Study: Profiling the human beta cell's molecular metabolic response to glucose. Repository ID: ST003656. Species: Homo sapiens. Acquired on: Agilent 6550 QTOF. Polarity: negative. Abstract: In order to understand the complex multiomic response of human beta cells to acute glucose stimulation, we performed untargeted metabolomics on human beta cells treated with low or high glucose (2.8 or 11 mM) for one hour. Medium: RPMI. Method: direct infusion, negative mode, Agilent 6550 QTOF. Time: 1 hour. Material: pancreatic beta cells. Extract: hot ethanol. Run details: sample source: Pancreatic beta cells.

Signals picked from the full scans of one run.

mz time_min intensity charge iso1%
776.557 0.14 1.8e4 - -
260.881 0.14 1.7e4 - -
572.480 0.14 1.7e4 - -
478.973 0.14 1.6e4 - -
339.035 0.14 1.6e4 - -
377.085 0.14 1.5e4 - -
744.549 0.16 1.7e4 - -
464.768 0.16 1.7e4 - -
816.531 0.16 1.5e4 - -
508.752 0.16 1.5e4 - -
878.523 0.16 1.4e4 - -
549.709 0.16 1.4e4 - -
880.524 0.16 1.4e4 - -
194.872 0.17 1.8e4 - -
806.596 0.17 1.6e4 - -
558.691 0.17 1.6e4 - -
222.887 0.17 1.5e4 - -
586.672 0.17 1.3e4 - -
994.546 0.18 1.8e4 - -
734.535 0.18 1.8e4 - -
656.609 0.18 1.7e4 - -
998.540 0.18 1.7e4 - -
192.875 0.18 1.7e4 - -
171.012 0.18 1.7e4 - -
702.525 0.18 1.7e4 - -
590.631 0.18 1.7e4 - -
414.961 0.18 1.6e4 - -
586.839 0.18 1.6e4 - -
574.660 0.18 1.6e4 - -
568.871 0.18 1.6e4 - -
582.647 0.18 1.6e4 - -
704.753 0.18 1.6e4 - -
526.883 0.18 1.6e4 - -
598.652 0.18 1.5e4 - -
575.661 0.18 1.5e4 - -
440.747 0.18 1.5e4 - -
530.877 0.18 1.5e4 - -
674.511 0.18 1.5e4 - -
619.612 0.18 1.4e4 - -
738.534 0.18 1.3e4 - -
626.598 0.19 1.8e4 - -
604.576 0.19 1.8e4 - -
482.667 0.19 1.8e4 - -
576.689 0.19 1.8e4 - -
804.469 0.19 1.7e4 - -
718.563 0.19 1.7e4 - -
646.561 0.19 1.6e4 - -
620.610 0.19 1.6e4 - -
754.557 0.19 1.6e4 - -
702.591 0.19 1.4e4 - -
554.898 0.19 1.4e4 - -
280.952 0.19 1.3e4 - -
280.845 0.19 1.3e4 - -
314.783 0.19 1.3e4 - -
583.646 0.20 1.7e4 - -
604.640 0.20 1.6e4 - -
668.655 0.20 1.5e4 - -
565.679 0.20 1.4e4 - -
550.707 0.20 1.3e4 - -
566.677 0.22 1.6e4 - -
265.147 0.22 1.2e4 - -
541.723 0.23 1.6e4 - -
634.716 0.23 1.5e4 - -
930.561 0.23 1.5e4 - -
209.154 0.23 1.5e4 - -
912.595 0.23 1.3e4 - -
932.561 0.23 1.3e4 - -
888.571 0.23 1.2e4 - -
916.590 0.24 1.8e4 - -
798.676 0.24 1.8e4 - -
896.626 0.24 1.7e4 - -
900.620 0.24 1.6e4 - -
1042.554 0.24 1.6e4 - -
814.646 0.24 1.5e4 - -
1022.590 0.24 1.5e4 - -
796.679 0.24 1.5e4 - -
306.863 0.24 1.5e4 - -
520.961 0.24 1.3e4 - -
830.614 0.24 1.3e4 - -
654.743 0.24 1.3e4 - -
640.771 0.24 1.3e4 - -
572.765 0.24 1.2e4 - -
821.563 0.24 1.2e4 - -
588.736 0.24 1.1e4 - -
782.706 0.25 1.8e4 - -
600.779 0.25 1.8e4 - -
850.711 0.25 1.7e4 - -
990.648 0.25 1.7e4 - -
297.221 0.25 1.6e4 - -
1006.619 0.25 1.6e4 - -
570.768 0.25 1.6e4 - -
992.645 0.25 1.5e4 - -
974.679 0.25 1.4e4 - -
750.764 0.25 1.4e4 - -
132.900 0.25 1.3e4 - -
497.171 0.25 1.3e4 - -
884.649 0.25 1.2e4 - -
390.838 0.25 1.1e4 - -
790.755 0.25 9.6e3 - -
179.056 0.26 1.8e4 - -
463.002 0.26 1.8e4 - -
816.773 0.26 1.6e4 - -
504.989 0.26 1.6e4 - -
680.761 0.26 1.4e4 - -
546.978 0.26 1.3e4 - -
89.024 0.26 1.3e4 - -
958.708 0.26 1.2e4 - -
325.252 0.26 1.1e4 - -
146.046 0.26 1.0e4 - -
385.167 0.26 9.5e3 - -
328.057 0.26 9.5e3 - -
588.965 0.26 9.4e3 - -
381.023 0.26 8.1e3 - -
418.208 0.28 1.6e4 - -
346.055 0.28 1.6e4 - -
630.956 0.28 1.3e4 - -
172.831 0.28 1.2e4 - -
473.927 0.28 1.1e4 - -
432.863 0.28 1.1e4 - -
572.995 0.28 9.9e3 - -
614.983 0.28 9.4e3 - -
423.010 0.28 8.2e3 - -
374.897 0.28 8.0e3 - -
322.868 0.28 6.6e3 - -
110.975 0.29 1.8e4 - -
306.898 0.29 1.7e4 - -
390.874 0.29 1.5e4 - -
264.910 0.29 1.3e4 - -
348.885 0.29 1.3e4 - -
102.056 0.29 1.2e4 - -
385.037 0.29 1.1e4 - -
260.076 0.29 1.1e4 - -
427.024 0.29 9.7e3 - -
447.910 0.29 9.3e3 - -
156.929 0.29 9.1e3 - -
321.945 0.29 8.9e3 - -
363.934 0.29 7.7e3 - -
343.048 0.29 7.5e3 - -
655.295 0.29 7.3e3 - -
294.084 0.29 6.8e3 - -
838.552 0.29 6.7e3 - -
222.922 0.30 1.8e4 - -
305.975 0.30 1.7e4 - -
614.344 0.30 1.5e4 - -
171.139 0.30 1.4e4 - -
824.595 0.30 1.2e4 - -
565.345 0.30 1.1e4 - -
405.921 0.30 1.1e4 - -
121.029 0.30 1.0e4 - -
741.571 0.30 9.2e3 - -
460.259 0.30 8.6e3 - -
749.496 0.30 8.6e3 - -
84.011 0.30 8.6e3 - -
269.248 0.30 7.9e3 - -
426.020 0.30 7.7e3 - -
98.939 0.30 7.7e3 - -
264.927 0.30 7.6e3 - -
652.434 0.30 7.2e3 - -
95.952 0.30 7.0e3 - -
797.568 0.30 6.7e3 - -
242.176 0.30 6.4e3 - -
248.933 0.30 5.9e3 - -
752.556 0.30 4.9e3 - -
164.957 0.30 4.4e3 - -
430.972 0.31 1.8e4 - -
101.924 0.31 1.1e4 - -
162.941 0.31 1.0e4 - -
544.964 0.31 7.4e3 - -
694.958 0.31 7.1e3 - -
156.981 0.31 7.0e3 - -
772.566 0.31 6.7e3 - -
129.055 0.31 5.0e3 - -
826.601 0.31 4.8e3 - -
540.051 0.31 4.5e3 - -
823.582 0.31 4.5e3 - -
233.009 0.31 4.0e3 - -
112.985 0.32 1.8e4 - -
530.965 0.32 1.3e4 - -
263.987 0.32 9.5e3 - -
398.102 0.32 8.5e3 - -
344.978 0.32 7.0e3 - -
227.002 0.32 4.5e3 - -
440.090 0.32 3.2e3 - -
227.201 0.34 1.7e4 - -
97.931 0.34 1.6e4 - -
488.236 0.34 1.6e4 - -
494.968 0.34 8.8e3 - -
238.948 0.34 8.4e3 - -
167.036 0.34 7.5e3 - -
80.964 0.34 6.8e3 - -
754.120 0.34 5.8e3 - -
269.211 0.34 5.4e3 - -
753.871 0.34 5.2e3 - -
81.981 0.34 4.5e3 - -
115.040 0.34 4.4e3 - -
603.096 0.34 4.0e3 - -
221.999 0.34 2.9e3 - -
113.926 0.35 1.5e4 - -
102.931 0.35 6.0e3 - -
680.955 0.35 5.5e3 - -
